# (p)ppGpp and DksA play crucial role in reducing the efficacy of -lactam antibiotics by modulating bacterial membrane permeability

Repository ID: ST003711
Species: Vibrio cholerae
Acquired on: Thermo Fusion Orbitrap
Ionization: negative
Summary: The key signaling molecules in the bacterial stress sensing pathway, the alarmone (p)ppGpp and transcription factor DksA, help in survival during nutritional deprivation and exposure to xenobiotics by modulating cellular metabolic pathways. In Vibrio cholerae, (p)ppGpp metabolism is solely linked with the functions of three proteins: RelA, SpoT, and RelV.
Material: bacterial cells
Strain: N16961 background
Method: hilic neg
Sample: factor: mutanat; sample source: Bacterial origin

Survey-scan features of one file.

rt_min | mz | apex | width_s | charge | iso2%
5.67 | 169.877 | 7.8e3 | 14 | - | -
5.67 | 304.856 | 6.8e3 | 21 | - | -
5.67 | 93.009 | 5.7e3 | 21 | - | -
5.67 | 218.960 | 5.6e3 | 48 | - | -
5.67 | 213.150 | 5.5e3 | 35 | - | -
5.67 | 330.815 | 5.2e3 | 18 | - | -
5.67 | 434.755 | 5.0e3 | 11 | - | -
5.67 | 390.661 | 5.0e3 | 18 | - | -
5.67 | 472.607 | 5.0e3 | 18 | - | -
5.67 | 224.824 | 4.9e3 | 26 | - | -
5.67 | 306.770 | 4.9e3 | 18 | - | -
5.67 | 324.914 | 4.8e3 | 18 | - | -
5.67 | 502.724 | 4.5e3 | 14 | - | -
5.70 | 192.959 | 1.8e4 | 39 | - | -
5.70 | 314.731 | 1.1e4 | 41 | - | -
5.70 | 338.775 | 8.5e3 | 21 | - | -
5.70 | 238.801 | 8.1e3 | 48 | - | -
5.70 | 203.023 | 8.0e3 | 57 | - | -
5.70 | 159.965 | 7.5e3 | 21 | - | -
5.70 | 151.061 | 4.9e3 | 16 | - | -
5.70 | 224.978 | 4.8e3 | 23 | - | -
5.70 | 214.960 | 4.5e3 | 7 | - | -
5.73 | 165.019 | 3.3e4 | 35 | - | -
5.73 | 295.034 | 1.8e4 | 9 | - | -
5.73 | 191.067 | 1.5e4 | 9 | - | -
5.73 | 244.083 | 1.5e4 | 9 | - | -
5.73 | 338.929 | 8.9e3 | 26 | - | -
5.73 | 320.747 | 7.7e3 | 14 | - | -
5.73 | 256.903 | 7.3e3 | 9 | - | -
5.73 | 296.919 | 6.7e3 | 18 | - | -
5.73 | 272.856 | 6.6e3 | 11 | - | -
5.73 | 380.225 | 6.5e3 | 26 | - | -
5.73 | 370.964 | 6.4e3 | 7 | - | -
5.73 | 296.760 | 6.3e3 | 28 | - | -
5.73 | 227.937 | 6.2e3 | 11 | - | -
5.73 | 370.852 | 5.9e3 | 9 | - | -
5.73 | 421.254 | 4.9e3 | 18 | - | -
5.73 | 272.874 | 4.9e3 | 19 | - | -
5.76 | 201.026 | 5.5e4 | 48 | - | -
5.76 | 243.062 | 2.9e4 | 9 | - | -
